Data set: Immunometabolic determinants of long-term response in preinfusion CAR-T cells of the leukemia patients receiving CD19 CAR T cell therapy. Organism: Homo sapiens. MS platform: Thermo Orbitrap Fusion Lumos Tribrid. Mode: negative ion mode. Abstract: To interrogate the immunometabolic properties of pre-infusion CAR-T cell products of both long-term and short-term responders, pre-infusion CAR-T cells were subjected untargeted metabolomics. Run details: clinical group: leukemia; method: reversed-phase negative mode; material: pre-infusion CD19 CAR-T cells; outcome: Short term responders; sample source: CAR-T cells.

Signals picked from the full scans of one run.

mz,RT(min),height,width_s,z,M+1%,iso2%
808.285,11.10,1.2e5,10,-,-,-
725.043,11.10,9.5e4,10,-,-,-
793.030,11.10,7.2e4,5,-,-,-
353.024,11.10,5.2e4,9,-,-,-
342.983,11.10,5.1e4,27,-,-,-
473.025,11.10,4.7e4,9,-,-,-
399.026,11.10,4.6e4,4,-,-,-
721.034,11.10,4.5e4,5,-,-,-
689.027,11.10,4.5e4,20,-,-,-
118.927,11.12,1.3e5,18,-,-,-
591.010,11.12,6.5e4,13,-,-,-
520.987,11.12,6.2e4,20,-,-,-
699.028,11.12,5.1e4,13,-,-,-
466.979,11.12,4.6e4,10,-,-,-
599.016,11.15,5.4e4,17,-,-,-
202.115,11.17,7.9e4,10,-,-,-
549.039,11.17,4.7e4,6,-,-,-
202.109,11.19,1.9e5,11,-,-,-
808.313,11.19,1.8e5,13,-,-,-
587.015,11.19,1.6e5,46,-,-,-
202.000,11.19,1.6e5,9,-,-,-
635.016,11.19,8.7e4,37,-,-,-
715.038,11.19,7.5e4,19,-,-,-
639.031,11.19,7.5e4,7,-,-,-
747.567,11.19,7.3e4,4,-,-,-
609.019,11.19,7.1e4,14,-,-,-
547.405,11.19,7.1e4,10,-,-,-
202.250,11.19,6.6e4,7,-,-,-
663.012,11.19,6.6e4,6,-,-,-
677.028,11.19,6.5e4,19,-,-,-
574.997,11.19,6.5e4,16,-,-,-
627.009,11.19,6.3e4,10,-,-,-
751.022,11.19,6.1e4,12,-,-,-
491.035,11.19,6.1e4,3,-,-,-
440.981,11.19,5.9e4,4,-,-,-
621.000,11.19,5.7e4,11,-,-,-
245.004,11.19,5.2e4,11,-,-,-
265.010,11.19,5.1e4,26,-,-,-
610.996,11.19,4.9e4,8,-,-,-
234.984,11.19,4.8e4,4,-,-,-
345.017,11.19,4.8e4,10,-,-,-
534.984,11.19,4.6e4,6,-,-,-
588.993,11.19,4.6e4,9,-,-,-
622.995,11.19,4.5e4,5,-,-,-
615.048,11.19,4.4e4,10,-,-,-
683.033,11.20,7.4e4,35,-,-,-
643.043,11.20,4.4e4,7,-,-,-
202.112,11.21,1.5e5,4,-,-,-
202.102,11.22,3.0e5,5,-,-,-
202.044,11.22,2.4e5,12,-,-,-
631.004,11.22,6.3e4,22,-,-,-
727.023,11.22,5.1e4,13,-,-,-
747.044,11.22,5.0e4,20,-,-,-
164.997,11.22,4.8e4,15,-,-,-
697.047,11.22,4.7e4,8,-,-,-
201.682,11.23,2.5e5,4,-,-,-
202.106,11.23,2.3e5,3,-,-,-
771.030,11.23,4.5e4,10,-,-,-
202.031,11.31,8.6e4,4,-,-,-
116.932,11.31,5.0e4,19,-,-,-
809.029,11.31,4.5e4,8,-,-,-
695.018,11.33,5.1e4,11,-,-,-
202.106,11.34,2.8e5,3,-,-,-
808.286,11.34,1.4e5,7,-,-,-
178.291,11.34,1.3e5,4,-,-,-
581.026,11.34,7.1e4,6,-,-,-
775.040,11.37,6.3e4,14,-,-,-
698.912,11.37,5.9e4,12,-,-,-
825.036,11.37,5.9e4,10,-,-,-
577.033,11.38,4.8e4,5,-,-,-
733.030,11.39,6.7e4,15,-,-,-
743.034,11.39,6.1e4,42,-,-,-
807.047,11.39,4.5e4,7,-,-,-
145.927,11.39,4.5e4,5,-,-,-
643.004,11.42,5.7e4,11,-,-,-
118.927,11.43,1.1e5,3,-,-,-
267.007,11.44,5.6e4,23,-,-,-
224.996,11.44,5.5e4,6,-,-,-
246.984,11.44,5.2e4,12,-,-,-
585.000,11.44,4.8e4,7,-,-,-
404.981,11.44,4.5e4,8,-,-,-
191.014,11.44,4.5e4,15,-,-,-
202.992,11.44,4.5e4,7,-,-,-
201.682,11.46,1.7e5,2,-,-,-
178.293,11.49,6.9e4,13,-,-,-
559.003,11.49,5.5e4,14,-,-,-
589.014,11.50,5.3e4,19,-,-,-
327.181,11.51,4.9e4,11,-,-,-
681.002,11.51,4.8e4,6,-,-,-
627.009,11.51,7.4e4,11,-,-,-
118.927,11.53,1.3e5,6,-,-,-
164.997,11.56,5.4e4,11,-,-,-
717.021,11.56,4.7e4,10,-,-,-
603.011,11.58,9.1e4,23,-,-,-
235.000,11.58,6.7e4,12,-,-,-
797.042,11.58,6.1e4,17,-,-,-
585.001,11.58,5.8e4,5,-,-,-
229.901,11.59,2.4e5,58,-,-,-
185.912,11.59,1.4e5,54,-,-,-
729.019,11.59,1.1e5,9,-,-,-
